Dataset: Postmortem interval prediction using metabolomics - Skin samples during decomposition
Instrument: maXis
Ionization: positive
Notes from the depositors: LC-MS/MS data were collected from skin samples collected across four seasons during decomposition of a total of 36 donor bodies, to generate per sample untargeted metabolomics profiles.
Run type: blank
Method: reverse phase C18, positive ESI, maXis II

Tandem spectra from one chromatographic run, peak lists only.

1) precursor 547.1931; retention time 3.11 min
mz <- c(233.0803, 337.1021, 338.0176, 338.0661, 338.1074, 339.0735, 339.1200)
abundance <- c(162, 999, 32, 33, 212, 31, 34)

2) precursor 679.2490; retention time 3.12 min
mz <- c(337.1042, 338.1121, 365.1338, 366.1349, 367.1467)
abundance <- c(531, 78, 999, 174, 31)

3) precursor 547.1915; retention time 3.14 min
mz <- c(233.0735, 307.1263, 337.1030, 338.1097, 407.0599)
abundance <- c(144, 33, 999, 242, 31)

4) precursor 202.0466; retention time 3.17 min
mz <- c(107.0469, 202.0483)
abundance <- c(107, 999)

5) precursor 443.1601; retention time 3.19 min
mz <- c(233.0747, 234.0867, 235.0708, 235.0863, 293.1153, 311.1216, 329.0279, 329.1366, 343.1437, 352.0569)
abundance <- c(999, 307, 136, 131, 185, 118, 63, 99, 212, 54)

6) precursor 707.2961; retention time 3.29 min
mz <- c(150.0667, 164.0711, 219.0175, 285.0609, 337.1059, 338.1178, 365.1279, 366.1320, 388.8661, 408.0477, 409.0098, 409.0518, 410.0673, 427.2711)
abundance <- c(74, 56, 48, 65, 50, 91, 999, 216, 51, 56, 66, 126, 80, 53)

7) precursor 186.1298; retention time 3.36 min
mz <- c(95.0231, 129.0289, 135.0736, 145.0455, 145.1034, 146.0977, 163.1180, 164.1161, 167.0527, 181.1269, 186.1319)
abundance <- c(36, 220, 153, 126, 129, 114, 999, 256, 138, 117, 232)

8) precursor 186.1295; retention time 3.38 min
mz <- c(84.9561, 105.0374, 110.9648, 127.0462, 163.0753, 163.1131, 163.9165, 164.1073, 181.1267, 181.1540, 182.0782, 186.1269)
abundance <- c(127, 155, 130, 233, 164, 999, 158, 323, 304, 40, 158, 593)

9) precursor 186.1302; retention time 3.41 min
mz <- c(105.0366, 111.0500, 140.0811, 159.0969, 163.0487, 163.1128, 164.1053, 164.1198, 164.9438, 169.0542, 169.1229, 181.0359, 181.1253, 181.9589)
abundance <- c(361, 174, 132, 129, 113, 999, 203, 216, 134, 127, 166, 108, 385, 169)

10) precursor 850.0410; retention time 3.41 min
mz <- c(206.9124, 221.0314, 285.0694, 328.9587, 417.0593, 543.9438, 568.9324, 610.0246, 627.9019, 675.9910, 807.7658, 807.8639, 807.8995, 808.0106)
abundance <- c(120, 116, 157, 118, 157, 217, 113, 118, 134, 289, 157, 194, 150, 999)

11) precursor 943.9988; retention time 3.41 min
mz <- c(217.0622, 337.0481, 382.9564, 529.1885, 589.0033, 621.0062, 631.1877, 663.3472, 785.1445, 789.9855, 821.1451, 871.8073, 902.0013, 943.9878)
abundance <- c(204, 92, 224, 92, 148, 192, 136, 140, 136, 160, 136, 152, 152, 999)

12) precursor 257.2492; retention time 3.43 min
mz <- c(155.1428, 163.0665, 177.1748, 204.1904, 205.0379, 213.9171, 227.1509, 235.1087, 239.1029, 240.1511, 240.1999, 240.2269, 252.9508)
abundance <- c(495, 999, 277, 327, 386, 420, 151, 504, 361, 260, 159, 478, 336)

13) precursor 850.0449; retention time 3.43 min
mz <- c(228.8998, 233.0661, 339.9410, 369.1857, 407.9539, 500.8876, 563.9775, 643.0983, 675.9306, 675.9811, 807.9075, 808.0099, 809.0125, 809.0674)
abundance <- c(182, 245, 203, 207, 168, 168, 210, 189, 449, 200, 287, 999, 189, 210)

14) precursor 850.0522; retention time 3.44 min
mz <- c(223.0342, 229.8958, 233.0788, 236.9610, 240.9874, 245.9394, 247.1350, 462.0160, 471.9644, 543.9729, 808.0067, 808.9909, 810.0212, 850.0441)
abundance <- c(98, 121, 104, 136, 95, 187, 125, 91, 119, 204, 999, 208, 212, 284)

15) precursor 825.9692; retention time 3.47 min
mz <- c(211.0464, 223.9292, 228.8950, 245.9005, 253.9304, 263.8951, 266.8905, 313.9359, 317.9031, 433.9245, 561.9483, 581.9085, 691.6208, 825.9709)
abundance <- c(105, 101, 81, 138, 78, 81, 74, 82, 111, 78, 112, 112, 81, 999)

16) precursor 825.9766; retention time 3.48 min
mz <- c(247.9092, 263.9062, 307.8099, 316.0088, 328.7735, 357.8986, 407.0659, 472.9108, 489.9079, 541.1558, 559.9215, 582.9230, 693.9318, 811.0355)
abundance <- c(829, 999, 567, 579, 500, 511, 477, 556, 477, 590, 601, 783, 704, 658)

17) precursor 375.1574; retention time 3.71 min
mz <- c(105.0324, 133.0897, 149.0579, 150.0123, 151.0517, 163.0697, 199.9794, 256.1422, 315.1188, 338.2153)
abundance <- c(140, 123, 999, 102, 77, 110, 88, 49, 250, 137)

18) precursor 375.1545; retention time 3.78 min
mz <- c(105.0327, 149.0589, 150.0571, 164.0366, 175.0218, 227.1983, 293.0925, 358.0630)
abundance <- c(268, 999, 330, 70, 264, 272, 198, 284)

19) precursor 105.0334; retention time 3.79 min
mz <- c(104.9953, 105.0332)
abundance <- c(110, 999)

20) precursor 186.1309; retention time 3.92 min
mz <- c(85.0931, 93.0318, 105.0295, 107.0544, 123.0922, 127.0950, 145.1012, 163.0181, 163.1141, 164.0817, 164.1101, 175.8010, 181.1267, 182.0783)
abundance <- c(62, 87, 141, 90, 81, 68, 136, 50, 999, 53, 152, 59, 468, 57)

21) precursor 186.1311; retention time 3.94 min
mz <- c(75.0266, 107.0468, 127.0929, 144.9768, 145.0729, 145.1090, 146.1155, 163.0702, 163.1145, 165.1025, 169.1263, 181.1263, 182.1124, 186.1298)
abundance <- c(74, 62, 81, 98, 66, 266, 60, 71, 950, 66, 78, 306, 78, 999)

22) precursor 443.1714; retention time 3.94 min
mz <- c(233.0337, 233.0847, 234.0745, 235.0845, 235.9919, 259.0215, 321.0298, 337.0724, 390.1447, 407.0645, 409.1741, 417.0552, 424.2442, 425.1340)
abundance <- c(127, 999, 258, 150, 51, 65, 85, 108, 65, 88, 96, 156, 91, 105)

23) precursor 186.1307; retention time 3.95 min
mz <- c(79.0210, 81.0723, 89.0406, 105.0338, 107.0485, 120.9884, 145.1055, 146.1110, 163.1151, 164.1180, 181.1034, 181.1276, 183.1152, 186.1305)
abundance <- c(51, 75, 51, 80, 59, 53, 214, 58, 999, 203, 141, 390, 66, 960)

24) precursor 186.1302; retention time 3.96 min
mz <- c(98.9867, 107.0286, 117.0756, 146.0920, 163.0435, 163.1139, 164.1130, 167.1435, 178.9988, 181.0932, 181.1245, 181.9492, 182.1357, 186.1329)
abundance <- c(107, 93, 103, 107, 167, 814, 163, 103, 115, 110, 492, 88, 115, 999)

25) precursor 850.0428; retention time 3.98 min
mz <- c(175.9846, 269.0449, 276.9634, 292.9571, 365.0171, 377.8878, 389.9598, 462.0002, 568.2154, 655.9645, 689.0663, 807.9999, 808.9788, 850.0498)
abundance <- c(115, 108, 171, 141, 156, 108, 123, 128, 118, 156, 135, 999, 130, 326)

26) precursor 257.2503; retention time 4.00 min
mz <- c(96.0838, 139.1150, 143.0523, 149.1295, 153.1172, 163.0721, 173.1552, 222.1471, 224.1441, 239.1223, 239.1509, 240.1326, 240.1953, 243.9599)
abundance <- c(236, 393, 315, 297, 309, 999, 321, 345, 194, 285, 170, 109, 145, 103)

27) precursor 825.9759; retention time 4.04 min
mz <- c(247.1381, 299.9673, 376.9705, 389.0008, 399.1049, 435.0907, 472.8151, 476.1318, 494.1707, 591.1603, 711.9659, 822.0299, 823.2066, 825.9723)
abundance <- c(98, 98, 141, 133, 114, 110, 116, 104, 102, 102, 102, 153, 96, 999)

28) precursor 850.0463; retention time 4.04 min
mz <- c(169.1009, 337.1130, 339.9667, 373.0738, 523.9647, 631.1962, 675.8953, 675.9891, 733.4922, 785.1382, 807.9360, 808.0090, 808.9623, 809.0222)
abundance <- c(139, 90, 96, 94, 98, 111, 123, 94, 90, 105, 123, 999, 181, 144)

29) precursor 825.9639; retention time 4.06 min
mz <- c(227.0373, 245.8924, 263.9053, 265.9131, 275.8835, 337.0713, 383.9722, 545.3102, 561.9172, 566.9444, 568.9312, 693.9619, 696.9144, 825.9683)
abundance <- c(204, 185, 213, 204, 176, 173, 179, 200, 200, 163, 166, 231, 213, 999)

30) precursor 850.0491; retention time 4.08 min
mz <- c(227.9277, 245.9211, 291.9215, 333.2184, 415.0952, 491.0426, 523.9379, 627.2957, 635.8927, 635.9717, 637.4676, 807.8998, 808.0078, 808.9799)
abundance <- c(201, 210, 193, 193, 189, 271, 238, 230, 201, 251, 222, 477, 999, 251)

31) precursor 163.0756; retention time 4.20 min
mz <- c(104.9994, 105.0353, 145.1119)
abundance <- c(136, 999, 128)

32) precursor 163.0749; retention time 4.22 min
mz <- c(104.9851, 105.0357, 106.0341, 145.0686, 163.0732)
abundance <- c(45, 454, 108, 82, 999)

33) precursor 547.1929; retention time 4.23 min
mz <- c(233.0755, 337.0220, 337.1031, 338.1042)
abundance <- c(129, 32, 999, 117)

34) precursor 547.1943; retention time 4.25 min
mz <- c(233.0785, 337.0398, 337.1058, 338.1048, 339.1164)
abundance <- c(106, 65, 999, 225, 78)

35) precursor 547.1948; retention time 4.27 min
mz <- c(233.0801, 337.1079, 338.0597, 338.0945, 338.1133, 339.1090)
abundance <- c(181, 999, 48, 121, 155, 44)

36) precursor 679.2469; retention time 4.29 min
mz <- c(337.1027, 338.1097, 365.1344, 366.1355, 367.1219)
abundance <- c(543, 108, 999, 271, 33)

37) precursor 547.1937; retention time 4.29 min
mz <- c(233.0777, 234.0776, 305.0841, 337.1041, 338.0487, 338.1047)
abundance <- c(115, 33, 31, 999, 42, 258)

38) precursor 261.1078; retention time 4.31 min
mz <- c(127.1142, 165.1464, 181.1291, 195.9704, 221.1148, 225.1467, 227.0735)
abundance <- c(856, 985, 999, 428, 785, 542, 599)

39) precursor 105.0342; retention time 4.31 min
mz <- c(105.0313)
abundance <- c(999)

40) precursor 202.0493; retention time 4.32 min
mz <- c(101.0549, 105.0292, 129.0468, 136.0418, 187.0907, 202.0462)
abundance <- c(162, 85, 131, 124, 90, 999)

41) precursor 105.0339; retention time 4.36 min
mz <- c(95.0508, 105.0326)
abundance <- c(216, 999)

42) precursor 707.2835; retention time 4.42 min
mz <- c(337.0997, 337.9873, 344.1487, 365.0218, 365.0486, 365.0808, 365.1330, 366.0843, 366.1425, 395.0792, 407.0608, 409.0691, 620.5414, 704.2019)
abundance <- c(62, 45, 36, 33, 55, 121, 999, 36, 160, 47, 86, 116, 33, 35)

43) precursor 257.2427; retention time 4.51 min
mz <- c(87.0401, 89.0597, 97.1008, 105.0338, 116.0742, 163.0726, 183.1691, 215.1965, 217.0656, 227.2012)
abundance <- c(720, 926, 838, 691, 999, 455, 661, 970, 558, 617)

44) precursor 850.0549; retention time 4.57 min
mz <- c(269.9340, 275.9541, 309.1807, 337.0223, 337.1064, 340.9370, 671.9454, 675.9666, 676.0214, 701.7120, 807.8605, 807.9955, 808.2305, 809.0135)
abundance <- c(134, 103, 145, 99, 126, 116, 101, 147, 130, 101, 159, 999, 147, 430)

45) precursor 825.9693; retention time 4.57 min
mz <- c(233.0818, 249.0453, 252.0214, 265.2005, 283.0915, 321.9207, 357.9177, 382.0957, 452.9233, 483.1364, 531.9467, 561.9180, 581.9525, 654.7783)
abundance <- c(905, 890, 765, 640, 656, 781, 702, 812, 796, 765, 765, 999, 656, 671)

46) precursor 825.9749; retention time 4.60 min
mz <- c(169.0788, 248.8907, 255.0408, 264.8759, 267.0494, 337.9147, 338.1046, 355.8644, 393.0153, 526.9613, 580.9437, 746.9854, 824.0467, 825.9730)
abundance <- c(148, 135, 162, 185, 127, 239, 127, 167, 132, 127, 130, 146, 151, 999)

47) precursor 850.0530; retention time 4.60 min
mz <- c(166.0343, 248.9091, 266.9923, 319.9073, 371.0569, 447.0323, 563.9627, 641.9857, 675.9830, 807.8414, 807.9451, 807.9883, 808.9378, 809.0341)
abundance <- c(204, 177, 177, 265, 180, 221, 184, 207, 221, 200, 629, 999, 180, 353)

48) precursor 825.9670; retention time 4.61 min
mz <- c(207.0031, 228.9158, 233.0592, 266.1812, 315.8869, 337.0926, 365.1360, 399.9146, 463.9372, 524.0953, 545.3453, 582.9497, 691.0341, 718.0692)
abundance <- c(422, 551, 715, 431, 431, 809, 999, 474, 431, 491, 456, 456, 431, 439)

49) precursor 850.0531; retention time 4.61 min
mz <- c(246.9148, 267.0032, 319.9826, 337.0988, 357.8384, 359.9420, 367.1322, 536.0044, 545.0535, 653.1168, 769.9445, 808.0063, 808.9973, 850.0460)
abundance <- c(136, 128, 184, 208, 163, 125, 131, 182, 144, 139, 150, 999, 264, 329)

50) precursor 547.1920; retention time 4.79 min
mz <- c(233.0798, 337.1036, 338.1080, 339.0981, 407.0583)
abundance <- c(106, 999, 173, 55, 31)

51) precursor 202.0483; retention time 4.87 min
mz <- c(87.0223, 95.0847, 156.0994, 178.9729, 186.1278, 187.0997, 202.0494)
abundance <- c(160, 372, 225, 216, 216, 169, 999)

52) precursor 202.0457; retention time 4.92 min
mz <- c(90.9779, 167.0247, 169.6150, 202.0475)
abundance <- c(126, 51, 215, 999)

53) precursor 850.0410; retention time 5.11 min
mz <- c(248.9034, 313.9008, 338.1100, 339.1176, 352.9602, 373.0358, 431.9091, 521.9461, 676.9739, 807.8643, 808.0041, 808.9616, 809.0106, 850.0466)
abundance <- c(115, 113, 100, 120, 109, 109, 102, 117, 117, 105, 999, 102, 168, 178)

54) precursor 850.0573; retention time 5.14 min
mz <- c(248.9093, 285.0570, 399.0889, 451.9487, 461.1359, 475.0864, 637.3625, 674.8603, 676.0022, 730.0129, 807.9060, 807.9861, 847.1072, 850.0544)
abundance <- c(174, 330, 156, 205, 143, 131, 227, 149, 159, 199, 296, 999, 140, 812)

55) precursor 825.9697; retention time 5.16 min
mz <- c(247.8452, 262.8865, 268.8784, 335.0249, 337.1012, 337.1365, 338.1020, 366.1428, 410.1620, 559.8505, 575.0975, 580.9196, 583.9313, 693.9554)
abundance <- c(399, 500, 450, 433, 766, 383, 408, 583, 433, 391, 458, 458, 441, 999)

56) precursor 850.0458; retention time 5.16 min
mz <- c(167.9386, 227.9096, 365.1428, 426.9727, 503.9357, 568.0699, 583.9586, 613.0033, 655.9526, 675.9067, 763.1160, 807.9280, 808.0070, 808.9881)
abundance <- c(283, 200, 258, 182, 222, 251, 269, 182, 211, 272, 193, 407, 999, 312)

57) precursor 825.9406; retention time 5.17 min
mz <- c(245.9033, 247.9371, 263.8854, 281.0948, 309.8565, 376.0384, 389.0150, 577.9423, 581.9257, 583.9171, 675.9713, 693.9529, 694.9990, 790.2857)
abundance <- c(407, 400, 400, 370, 385, 444, 415, 481, 999, 400, 444, 733, 400, 488)

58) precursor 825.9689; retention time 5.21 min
mz <- c(230.9261, 299.9185, 330.8802, 337.1079, 339.1959, 360.8055, 436.0110, 469.9220, 489.1252, 529.9766, 561.9304, 565.9509, 657.8965, 711.9001)
abundance <- c(753, 550, 883, 565, 811, 666, 652, 565, 550, 666, 608, 521, 738, 999)

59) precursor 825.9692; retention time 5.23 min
mz <- c(216.9561, 305.0072, 350.9367, 355.9067, 357.9070, 449.8851, 469.9073, 477.9400, 479.2728, 561.9174, 581.9285, 614.9758, 823.0286, 824.1121)
abundance <- c(913, 810, 896, 775, 999, 827, 965, 792, 827, 879, 947, 792, 947, 810)

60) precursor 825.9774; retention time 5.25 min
mz <- c(205.9305, 210.9982, 247.8901, 250.9238, 269.9341, 287.9101, 329.8853, 449.9005, 565.9622, 581.9116, 583.9127, 651.2065, 691.2925, 765.4917)
abundance <- c(738, 666, 999, 666, 607, 690, 619, 583, 714, 714, 761, 595, 678, 678)

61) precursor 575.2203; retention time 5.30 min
mz <- c(163.0520, 229.9874, 233.0753, 261.1048, 262.1136, 301.1183, 321.1038, 337.1036, 338.1047, 365.1320, 366.0700, 366.1435, 367.1304, 367.1596)
abundance <- c(108, 88, 72, 335, 115, 72, 75, 906, 308, 999, 115, 435, 79, 148)

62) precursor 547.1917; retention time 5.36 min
mz <- c(233.0777, 234.0825, 337.0126, 337.1054, 338.1071, 339.1089)
abundance <- c(131, 34, 35, 999, 234, 44)

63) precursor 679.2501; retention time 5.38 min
mz <- c(337.1012, 338.1076, 365.1348, 366.1357)
abundance <- c(496, 121, 999, 238)

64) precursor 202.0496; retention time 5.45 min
mz <- c(106.0497, 179.0027, 202.0501)
abundance <- c(109, 66, 999)

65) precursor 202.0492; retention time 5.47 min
mz <- c(162.0048, 183.0937, 202.0468)
abundance <- c(256, 107, 999)

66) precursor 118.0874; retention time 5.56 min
mz <- c(88.3242, 118.0885)
abundance <- c(280, 999)

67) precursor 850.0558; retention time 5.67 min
mz <- c(236.9618, 268.0697, 320.9062, 337.1074, 412.7347, 449.0349, 504.9529, 583.9781, 675.9798, 807.8143, 807.9684, 808.0097, 808.9700, 850.0549)
abundance <- c(180, 203, 270, 409, 195, 192, 192, 244, 195, 192, 650, 999, 319, 244)

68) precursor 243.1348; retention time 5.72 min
mz <- c(154.0813, 194.0432, 196.9825, 243.1319)
abundance <- c(106, 83, 104, 999)

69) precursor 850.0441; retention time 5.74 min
mz <- c(243.9381, 248.8970, 299.9302, 365.1164, 411.9398, 414.0883, 451.9679, 452.9016, 537.0090, 609.2995, 610.3077, 643.3773, 807.9595, 808.0063)
abundance <- c(200, 160, 220, 224, 160, 164, 224, 177, 167, 204, 230, 204, 721, 999)

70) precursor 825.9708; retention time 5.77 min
mz <- c(185.0918, 221.1437, 249.0552, 337.8973, 376.8877, 419.9345, 467.9348, 469.9359, 484.0170, 561.9375, 581.9116, 581.9569, 753.0240, 825.9652)
abundance <- c(105, 98, 120, 113, 120, 105, 85, 149, 154, 92, 94, 141, 94, 999)

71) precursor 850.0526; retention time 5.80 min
mz <- c(255.0839, 263.1880, 328.9619, 337.0948, 359.9470, 365.1428, 445.2327, 451.9200, 676.0069, 789.9883, 807.8397, 807.9142, 808.0024, 831.6732)
abundance <- c(146, 202, 123, 231, 132, 135, 179, 123, 141, 170, 149, 155, 999, 141)

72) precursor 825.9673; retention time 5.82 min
mz <- c(243.8667, 245.9037, 263.8998, 279.8984, 335.9043, 337.8766, 376.8787, 392.9845, 469.9213, 507.9588, 515.0931, 579.9044, 693.9503, 825.9681)
abundance <- c(155, 278, 158, 146, 155, 146, 152, 149, 146, 161, 166, 152, 374, 999)

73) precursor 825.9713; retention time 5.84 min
mz <- c(158.0225, 245.8905, 248.8957, 266.9202, 285.0602, 318.7819, 411.9523, 444.9683, 470.9077, 559.0828, 563.9492, 581.9301, 635.2693, 825.9713)
abundance <- c(193, 328, 212, 224, 201, 301, 193, 332, 274, 208, 274, 324, 220, 999)

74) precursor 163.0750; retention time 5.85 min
mz <- c(105.0097, 105.0352, 163.0733)
abundance <- c(69, 352, 999)

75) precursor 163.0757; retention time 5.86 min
mz <- c(91.0450, 105.0338, 163.0797)
abundance <- c(107, 516, 999)

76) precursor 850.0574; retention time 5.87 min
mz <- c(208.1396, 233.0822, 236.9665, 266.9354, 413.2347, 458.1282, 508.0697, 508.2958, 535.9795, 537.2678, 537.9864, 807.8588, 807.9986, 809.0013)
abundance <- c(212, 169, 165, 176, 216, 187, 169, 180, 180, 190, 223, 172, 999, 323)

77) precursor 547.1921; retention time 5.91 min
mz <- c(233.0797, 309.0727, 337.1031, 337.2203, 338.0563, 338.1091, 339.2666, 356.2345, 365.1293, 442.0563, 513.1330)
abundance <- c(187, 51, 999, 36, 34, 186, 40, 32, 36, 47, 30)

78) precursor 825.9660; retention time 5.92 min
mz <- c(215.8605, 247.1102, 259.9337, 270.9212, 291.1921, 309.0756, 337.1052, 337.8819, 338.0403, 357.8961, 451.9624, 469.8600, 481.0551, 825.9634)
abundance <- c(133, 166, 231, 139, 130, 136, 133, 287, 197, 265, 188, 139, 182, 999)

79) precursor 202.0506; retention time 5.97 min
mz <- c(201.9711, 202.0506)
abundance <- c(137, 999)

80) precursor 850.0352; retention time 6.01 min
mz <- c(161.0882, 222.0086, 246.9995, 319.9401, 337.1007, 342.9462, 374.9174, 495.8784, 554.9975, 563.9400, 757.1530, 807.9331, 808.0001, 850.0266)
abundance <- c(142, 147, 134, 151, 105, 120, 120, 132, 117, 125, 103, 232, 999, 215)

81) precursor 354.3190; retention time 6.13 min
mz <- c(105.0295, 185.0677, 257.0705, 313.2635, 331.3006, 331.9611, 332.3140)
abundance <- c(582, 263, 494, 406, 999, 143, 395)

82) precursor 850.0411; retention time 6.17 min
mz <- c(256.9343, 320.9227, 378.9524, 456.9646, 543.9521, 589.5274, 591.2674, 593.0746, 594.8622, 636.2984, 695.9473, 789.1679, 808.0095, 808.9840)
abundance <- c(164, 82, 112, 166, 82, 93, 82, 118, 84, 98, 98, 86, 999, 112)

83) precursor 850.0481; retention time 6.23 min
mz <- c(150.9887, 169.0817, 234.0977, 299.9426, 337.1053, 438.8987, 537.0502, 544.9055, 594.3255, 652.9459, 675.9520, 807.8844, 808.0085, 847.9413)
abundance <- c(108, 114, 100, 116, 180, 104, 98, 96, 98, 108, 123, 147, 999, 125)

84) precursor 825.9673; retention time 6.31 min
mz <- c(227.9212, 235.9741, 245.8928, 337.1104, 376.9077, 434.0032, 451.9609, 469.8496, 487.0585, 545.9795, 563.1499, 581.8417, 581.9386, 825.9750)
abundance <- c(99, 114, 105, 131, 110, 175, 95, 105, 122, 101, 137, 95, 278, 999)

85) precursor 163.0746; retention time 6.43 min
mz <- c(105.0366, 163.0771)
abundance <- c(389, 999)

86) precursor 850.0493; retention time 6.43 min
mz <- c(236.9600, 300.1898, 337.1048, 365.1313, 411.9220, 563.9727, 564.9608, 592.0346, 655.9771, 675.9615, 676.0028, 807.9102, 807.9992, 808.9664)
abundance <- c(194, 256, 235, 176, 200, 197, 183, 176, 176, 266, 318, 259, 999, 218)

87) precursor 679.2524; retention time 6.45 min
mz <- c(337.1045, 338.1072, 365.1356, 366.0822, 366.1360)
abundance <- c(535, 104, 999, 35, 183)

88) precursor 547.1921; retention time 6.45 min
mz <- c(109.8750, 233.0779, 244.9840, 261.1086, 269.1137, 336.9904, 337.0357, 337.1035, 338.0995, 340.1217, 417.1265)
abundance <- c(34, 161, 35, 72, 37, 41, 40, 999, 283, 32, 31)

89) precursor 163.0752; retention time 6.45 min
mz <- c(105.0351, 163.0758)
abundance <- c(587, 999)

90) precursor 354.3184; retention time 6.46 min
mz <- c(97.1055, 131.0831, 147.0816, 214.9995, 222.0265, 273.0752, 298.1094, 302.1418, 313.2791, 331.2986, 332.3128, 333.3144, 349.3197, 351.8444)
abundance <- c(261, 650, 309, 362, 342, 396, 208, 309, 731, 999, 282, 409, 349, 255)

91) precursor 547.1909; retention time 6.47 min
mz <- c(133.9708, 233.0518, 233.0805, 234.0775, 285.0499, 285.0815, 337.1005, 338.1086, 339.1077, 357.2302, 511.1569, 514.2479)
abundance <- c(52, 52, 235, 64, 45, 40, 999, 251, 36, 51, 54, 61)
